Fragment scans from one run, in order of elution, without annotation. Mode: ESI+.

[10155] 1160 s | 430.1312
Mass|norm. int. (%)
97.0112|100
430.1319|6

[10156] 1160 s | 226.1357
Mass|norm. int. (%)
151.0883|1
184.0895|1
208.1255|1
226.1359|100

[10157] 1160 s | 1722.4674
Mass|norm. int. (%)
149.0450|30
167.0558|59
215.4702|62
221.0847|27
225.0434|72
226.0442|11
227.0217|10
239.0955|100
240.0958|21
281.0501|16
285.0090|26
299.0618|94
300.0638|22
301.0611|10
344.9769|12
355.0702|51
356.0706|15
359.0297|60
360.0302|15
415.0369|13
418.9930|12
429.0886|15

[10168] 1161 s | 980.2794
Mass|norm. int. (%)
73.0475|36
91.0579|44
149.0452|21
167.0556|46
221.0848|18
225.0430|47
227.0216|6
239.0952|59
281.0519|14
285.0099|25
295.1042|5
299.0621|100
301.6741|4
313.1136|4
341.0189|12
342.9978|4
344.9757|15
355.0696|48
359.0288|85
415.0374|22
418.9950|9
429.0905|20

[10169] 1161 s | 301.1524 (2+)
Mass|norm. int. (%)
56.0502|6
58.0659|4
60.6327|4
70.0659|20
84.0814|33
85.0767|39
97.0113|23
104.0710|3
179.0529|5
190.0872|8
198.0723|3
201.0998|14
217.6454|13
218.0788|7
229.1023|6
240.2324|5
241.1342|8
259.1457|3
261.1396|10
277.1556|27
281.1465|17
301.1524|100

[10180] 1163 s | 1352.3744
Mass|norm. int. (%)
149.0449|30
167.0557|59
221.0846|31
225.0433|67
226.0438|11
239.0954|100
240.0975|16
281.0516|11
285.0110|34
299.0621|90
300.0608|23
301.0594|17
344.9770|14
355.0704|64
356.0708|25
357.0705|11
359.0291|70
360.0304|29
361.0289|17
415.0365|17
429.0916|15
430.0936|10

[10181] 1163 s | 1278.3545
Mass|norm. int. (%)
91.0579|15
149.0455|27
167.0559|55
221.0847|25
225.0431|61
239.0956|84
240.0970|18
281.0519|11
285.0105|39
299.0618|100
300.0628|32
301.0607|15
355.0704|58
356.0724|21
357.0703|14
359.0294|71
360.0295|24
361.0281|13
415.0380|12
429.0870|17
430.0925|11
712.5882|21

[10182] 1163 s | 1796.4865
Mass|norm. int. (%)
149.0455|24
167.0558|50
221.0844|28
225.0434|70
226.0433|10
227.0226|11
239.0953|99
240.0959|17
281.0516|17
285.0105|28
299.0619|100
300.0623|19
301.0618|10
344.9779|12
355.0699|44
356.0702|15
359.0290|55
360.0276|11
415.0376|14
418.9938|9
429.0868|12
712.7141|17

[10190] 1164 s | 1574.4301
Mass|norm. int. (%)
149.0450|27
167.0558|54
218.2443|31
221.0847|29
225.0435|75
226.0448|12
227.0235|7
239.0951|100
240.0969|18
281.0516|12
285.0098|28
299.0625|90
300.0637|21
344.9770|12
355.0710|48
356.0716|16
357.0710|7
359.0294|59
360.0285|17
361.0273|11
415.0382|12
429.0885|8

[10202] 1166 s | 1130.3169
Mass|norm. int. (%)
91.0580|57
149.0450|29
167.0557|61
215.7526|17
221.0847|29
225.0433|60
239.0952|100
240.0954|24
241.0910|15
285.0099|42
299.0623|97
300.0628|37
301.0603|23
344.9773|16
355.0708|76
356.0706|32
357.0688|26
359.0291|80
360.0286|33
361.0270|27
415.0367|15
429.0901|21

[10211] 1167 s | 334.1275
Mass|norm. int. (%)
274.1088|4
294.1151|100
314.1214|76
334.1277|38

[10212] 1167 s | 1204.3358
Mass|norm. int. (%)
91.0581|29
149.0451|29
167.0558|55
221.0844|24
225.0433|56
239.0955|81
240.0960|18
241.0932|12
285.0091|32
299.0620|100
300.0622|27
301.0587|17
344.9780|14
355.0706|46
356.0715|19
357.0697|13
359.0291|74
360.0299|24
361.0257|24
415.0365|11
418.9963|11
429.0868|14

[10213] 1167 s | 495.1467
Mass|norm. int. (%)
89.0603|2
97.0112|100
99.0066|3
304.0775|2
327.0803|2
383.1398|3
439.2010|4
477.1352|9
495.1427|6

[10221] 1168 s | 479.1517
Mass|norm. int. (%)
97.0112|100
479.1525|7

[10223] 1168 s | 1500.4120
Mass|norm. int. (%)
149.0452|31
167.0557|48
217.7047|25
221.0850|22
225.0438|57
226.0450|11
239.0951|84
240.0956|20
241.0922|10
281.0525|13
285.0092|33
299.0622|100
300.0628|22
301.0601|14
344.9782|14
355.0704|44
356.0726|16
357.0696|11
359.0285|61
360.0284|18
415.0367|11
429.0899|13

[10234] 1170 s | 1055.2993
Mass|norm. int. (%)
73.0475|55
91.0580|40
149.0450|29
167.0557|49
221.0851|25
225.0431|48
226.0433|11
239.0953|72
240.0960|21
281.0518|12
285.0101|32
286.0105|11
299.0620|100
300.0630|32
344.9769|17
355.0708|69
356.0716|34
359.0286|58
360.0296|26
415.0378|15
416.0377|10
429.0878|9

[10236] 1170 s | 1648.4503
Mass|norm. int. (%)
149.0452|29
167.0558|51
221.0839|27
225.0431|64
226.0433|11
239.0951|93
240.0961|19
268.9796|8
281.0504|11
285.0092|32
299.0622|100
300.0625|20
301.0610|13
344.9766|13
355.0698|57
356.0700|12
357.0671|9
359.0287|70
360.0302|18
415.0368|15
429.0906|14
712.8347|21

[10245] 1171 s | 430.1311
Mass|norm. int. (%)
97.0112|100
430.1318|5

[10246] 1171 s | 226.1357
Mass|norm. int. (%)
151.0887|1
184.0889|1
208.1249|1
226.1358|100

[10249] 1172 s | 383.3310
Mass|norm. int. (%)
81.0705|4
210.0906|4
343.1357|100
344.1391|9
360.0291|3
363.1419|51
364.1457|4
383.3309|33

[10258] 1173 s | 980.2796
Mass|norm. int. (%)
73.0475|33
91.0580|41
149.0451|22
167.0558|43
221.0858|16
225.0434|34
227.0229|4
239.0954|54
281.0520|14
285.0110|24
299.0621|100
303.0202|3
314.3529|3
324.9863|3
341.0182|9
344.9760|12
355.0706|46
359.0287|77
415.0371|19
418.9947|11
429.0892|16
527.7858|3

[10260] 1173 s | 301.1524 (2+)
Mass|norm. int. (%)
56.0502|9
57.0705|3
58.0658|4
60.6874|4
70.0658|21
84.0814|30
85.0767|32
97.0112|23
104.0711|5
167.3919|3
179.0529|5
190.0864|8
201.1000|14
216.6539|17
218.0788|6
229.1028|6
240.2326|6
241.1336|9
261.1394|12
277.1552|24
281.1463|16
301.1523|100

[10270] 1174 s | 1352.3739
Mass|norm. int. (%)
149.0453|30
167.0559|60
221.0847|33
225.0429|60
239.0952|86
240.0968|17
281.0523|14
285.0079|33
299.0619|100
300.0622|31
301.0612|15
344.9767|16
355.0701|59
356.0707|18
357.0702|12
359.0294|67
360.0290|24
361.0281|17
415.0388|19
418.9968|14
429.0935|12
706.3306|15

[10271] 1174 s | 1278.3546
Mass|norm. int. (%)
91.0577|17
149.0457|23
167.0558|46
221.0853|27
225.0434|58
239.0955|72
240.0951|12
281.0513|11
285.0085|28
299.0620|100
300.0626|21
301.0598|17
344.9767|13
355.0704|65
356.0706|23
357.0682|14
359.0290|53
360.0291|19
361.0255|15
415.0346|13
429.0898|13
706.4021|14

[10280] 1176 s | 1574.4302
Mass|norm. int. (%)
149.0448|27
167.0556|50
221.0859|27
225.0433|77
226.0440|13
239.0955|100
240.0959|12
281.0530|12
285.0089|36
299.0624|89
300.0628|26
301.0608|13
301.6880|11
344.9766|14
355.0702|53
356.0707|10
357.0671|9
359.0291|57
360.0294|15
361.0267|10
415.0370|12
429.0898|10

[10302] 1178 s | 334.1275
Mass|norm. int. (%)
274.1094|4
294.1152|100
314.1214|70
334.1276|33

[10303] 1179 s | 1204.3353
Mass|norm. int. (%)
91.0580|32
149.0449|23
167.0557|64
221.0851|28
225.0433|62
239.0953|81
240.0957|21
241.0933|12
281.0531|11
285.0091|28
299.0620|100
300.0632|29
301.0592|22
344.9766|16
355.0707|54
356.0717|21
357.0691|16
359.0292|72
360.0292|22
361.0257|18
415.0374|15
429.0908|16

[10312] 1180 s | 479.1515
Mass|norm. int. (%)
97.0111|100
479.1512|7

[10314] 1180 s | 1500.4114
Mass|norm. int. (%)
149.0450|35
167.0555|57
217.6886|18
217.7150|13
221.0844|35
225.0435|68
239.0950|98
240.0958|16
281.0515|11
285.0091|29
299.0622|100
300.0641|26
301.0614|13
344.9739|11
355.0702|52
356.0717|18
359.0285|66
360.0299|21
361.0273|13
415.0385|13
418.9940|11
429.0883|16

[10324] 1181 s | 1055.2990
Mass|norm. int. (%)
73.0475|49
91.0580|44
149.0453|22
167.0557|55
221.0851|23
225.0432|47
239.0952|77
240.0961|21
281.0518|11
285.0097|32
286.0113|11
299.0619|100
300.0628|37
344.9756|13
355.0700|74
356.0713|38
359.0289|56
360.0288|30
415.0382|16
416.0386|11
418.9939|10
429.0894|12

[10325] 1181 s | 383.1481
Mass|norm. int. (%)
81.0705|1
210.0909|1
323.1298|1
343.1357|28
360.0292|1
363.1418|14
383.1482|100

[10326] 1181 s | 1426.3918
Mass|norm. int. (%)
149.0444|28
167.0555|55
221.0844|27
225.0429|64
226.0441|14
239.0953|90
240.0959|12
281.0521|14
285.0095|27
299.0620|100
300.0613|25
301.0604|15
301.6859|13
344.9785|15
355.0700|56
356.0709|17
359.0287|63
360.0286|18
361.0276|15
415.0368|11
429.0903|16
712.1050|15

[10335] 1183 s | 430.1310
Mass|norm. int. (%)
97.0111|100
430.1316|6

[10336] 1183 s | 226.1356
Mass|norm. int. (%)
151.0885|1
208.1251|1
226.1357|100

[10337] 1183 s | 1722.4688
Mass|norm. int. (%)
149.0450|35
167.0559|51
215.4637|49
221.0844|36
225.0429|76
226.0442|13
227.0214|13
239.0952|100
240.0970|17
281.0519|13
285.0088|22
299.0618|98
300.0620|20
301.0616|10
341.0182|10
344.9780|12
355.0698|54
356.0703|14
359.0286|58
360.0262|22
415.0370|15
429.0934|11

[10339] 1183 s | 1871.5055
Mass|norm. int. (%)
149.0449|25
167.0553|43
221.0853|34
225.0432|72
226.0431|14
239.0952|100
240.0960|24
281.0528|15
285.0107|24
299.0619|81
300.0623|20
301.0590|12
344.9767|16
355.0704|48
356.0700|12
359.0286|52
360.0284|25
400.9842|9
415.0339|10
418.9937|11
429.0872|9
712.5275|22

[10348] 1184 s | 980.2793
Mass|norm. int. (%)
73.0475|30
91.0580|42
149.0451|20
167.0558|48
221.0853|19
225.0434|42
225.0680|3
227.0220|3
239.0954|56
281.0512|15
285.0101|22
299.0622|100
341.0182|9
344.9771|17
355.0707|44
359.0287|74
373.0838|4
415.0370|22
418.9942|8
429.0892|20
548.4661|3
590.8234|3

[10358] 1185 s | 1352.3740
Mass|norm. int. (%)
149.0449|26
167.0558|67
221.0840|36
225.0429|69
226.0434|13
239.0953|100
240.0968|23
241.0934|14
285.0101|41
299.0625|100
300.0644|29
301.0607|19
344.9791|17
355.0700|64
356.0701|27
357.0677|15
359.0288|64
360.0306|19
361.0274|17
415.0376|16
418.9964|13
429.0884|15

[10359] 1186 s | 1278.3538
Mass|norm. int. (%)
91.0579|23
149.0450|31
167.0556|62
221.0848|28
225.0435|48
226.0439|14
239.0954|96
240.0972|18
281.0508|11
285.0099|35
299.0621|100
300.0626|30
301.0597|16
344.9778|17
355.0707|56
356.0716|22
357.0690|14
359.0289|62
360.0291|24
361.0260|16
415.0378|19
429.0911|12

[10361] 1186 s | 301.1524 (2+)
Mass|norm. int. (%)
56.0501|6
57.0707|3
58.0657|3
70.0659|20
84.0814|32
85.0767|37
97.0112|19
104.0709|6
179.0520|6
190.0861|8
201.1002|15
217.3271|9
217.3541|5
218.0791|5
229.1030|8
240.2331|8
241.1343|8
259.1449|5
261.1402|14
277.1548|26
281.1466|18
301.1525|100

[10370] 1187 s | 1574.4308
Mass|norm. int. (%)
149.0452|32
167.0560|55
221.0845|27
225.0433|69
226.0434|11
239.0952|94
240.0963|18
281.0513|11
285.0103|28
299.0620|100
300.0627|20
301.0598|14
301.6267|12
344.9769|15
355.0700|56
356.0705|18
359.0284|67
360.0298|21
415.0375|14
418.9961|10
429.0875|12
712.1953|12

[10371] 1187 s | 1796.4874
Mass|norm. int. (%)
149.0456|30
167.0557|45
217.6362|16
217.6618|9
221.0852|38
225.0435|73
226.0437|14
239.0951|100
240.0963|11
281.0519|12
285.0100|29
295.1040|9
299.0620|94
300.0632|23
344.9761|14
355.0705|48
356.0726|14
359.0284|65
360.0284|15
415.0367|12
418.9934|11
429.0886|12

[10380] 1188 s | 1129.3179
Mass|norm. int. (%)
91.0579|48
149.0450|26
167.0555|60
221.0845|28
225.0432|66
226.0436|12
239.0951|92
240.0961|23
281.0511|13
285.0093|38
299.0620|100
300.0624|30
344.9765|18
355.0704|78
356.0710|35
359.0287|93
360.0284|34
415.0359|13
416.0384|11
418.9939|10
429.0896|19
430.0893|14

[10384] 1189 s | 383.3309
Mass|norm. int. (%)
81.0703|4
210.0902|4
343.1355|100
344.1388|10
360.0294|2
363.1417|50
364.1439|5
383.3304|32

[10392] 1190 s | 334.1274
Mass|norm. int. (%)
274.1093|4
294.1151|100
314.1214|82
334.1277|42

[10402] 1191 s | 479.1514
Mass|norm. int. (%)
97.0112|100
479.1525|8

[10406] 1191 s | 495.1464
Mass|norm. int. (%)
89.0603|4
97.0112|100
99.0071|4
327.0782|2
383.1416|3
439.2025|4
477.1339|6
495.1445|3

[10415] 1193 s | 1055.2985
Mass|norm. int. (%)
73.0475|54
91.0579|45
149.0450|31
167.0557|49
221.0847|27
225.0430|46
226.0428|12
239.0952|77
240.0959|20
281.0514|12
285.0098|38
286.0089|11
299.0620|100
300.0616|37
344.9776|17
355.0700|74
356.0711|35
359.0287|63
360.0291|26
415.0356|18
416.0383|11
429.0904|9

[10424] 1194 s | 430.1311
Mass|norm. int. (%)
97.0112|100
430.1318|6

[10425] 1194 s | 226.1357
Mass|norm. int. (%)
151.0884|1
184.0899|1
208.1253|1
226.1358|100

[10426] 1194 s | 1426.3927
Mass|norm. int. (%)
149.0448|31
167.0556|63
221.0845|34
225.0434|69
239.0955|100
240.0959|19
281.0518|14
285.0104|20
286.0098|9
299.0624|96
300.0623|31
301.0616|13
344.9768|13
355.0700|52
356.0693|22
357.0681|15
359.0291|74
360.0291|19
361.0256|10
415.0379|12
418.9964|10
429.0887|12

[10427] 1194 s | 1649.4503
Mass|norm. int. (%)
149.0448|37
167.0558|50
221.0851|29
225.0433|81
226.0438|18
227.0206|10
239.0957|91
240.0962|28
241.0932|17
281.0510|13
285.0099|34
299.0619|100
300.0632|34
301.0603|16
344.9784|11
355.0689|46
356.0726|24
359.0295|61
360.0309|28
361.0272|10
415.0346|10
712.4060|19

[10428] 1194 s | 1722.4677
Mass|norm. int. (%)
149.0450|27
167.0557|54
221.0844|29
225.0434|72
227.0220|11
239.0952|97
240.0966|19
281.0524|12
285.0102|40
299.0618|100
300.0615|21
301.0601|11
341.0189|11
344.9774|12
355.0703|43
356.0704|17
359.0295|60
360.0295|15
415.0358|11
418.9934|11
429.0888|10
712.5201|15

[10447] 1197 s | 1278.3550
Mass|norm. int. (%)
91.0580|18
149.0448|34
167.0556|49
221.0853|29
225.0432|68
239.0950|100
240.0972|21
285.0094|37
299.0624|94
300.0624|29
301.0609|19
344.9773|12
355.0706|71
356.0718|23
357.0693|15
359.0295|59
360.0295|25
361.0279|19
415.0365|12
416.0408|11
429.0902|13
707.3591|14

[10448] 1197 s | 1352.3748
Mass|norm. int. (%)
149.0452|29
167.0556|65
221.0844|22
225.0434|57
226.0436|10
239.0951|94
240.0970|20
241.0932|9
281.0525|11
285.0100|34
299.0624|100
300.0616|25
301.0583|11
344.9763|12
355.0699|66
356.0724|17
357.0682|10
359.0281|76
360.0283|25
361.0279|17
415.0391|10
429.0919|17

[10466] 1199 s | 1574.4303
Mass|norm. int. (%)
149.0455|23
167.0559|46
221.0843|30
225.0431|72
226.0444|16
227.0224|10
239.0955|79
240.0970|21
281.0526|12
285.0103|31
299.0623|100
300.0637|22
344.9779|12
355.0703|51
356.0730|15
357.0676|10
359.0292|63
360.0304|16
361.0280|13
415.0356|13
429.0881|13
712.4802|19

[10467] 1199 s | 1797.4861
Mass|norm. int. (%)
149.0449|31
167.0557|55
216.6594|35
221.0845|29
225.0432|66
226.0436|17
239.0956|100
240.0955|21
241.0934|14
281.0519|10
285.0092|28
299.0623|87
300.0638|27
301.0601|11
344.9763|15
355.0695|50
356.0711|23
359.0289|58
360.0281|22
361.0259|14
415.0353|10
429.0891|15

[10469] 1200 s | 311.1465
Mass|norm. int. (%)
758.8499|91
760.6941|75
1818.2555|90
2446.2288|100
3126.0349|91
3280.7156|98
4814.5811|100
5453.1802|94
5456.3247|94

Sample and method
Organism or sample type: Danio rerio
Instrument: Thermo Q Exactive HF-X Orbitrap
Method: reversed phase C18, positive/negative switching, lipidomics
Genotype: wild type
Material: muscle
Time: 4 weeks
This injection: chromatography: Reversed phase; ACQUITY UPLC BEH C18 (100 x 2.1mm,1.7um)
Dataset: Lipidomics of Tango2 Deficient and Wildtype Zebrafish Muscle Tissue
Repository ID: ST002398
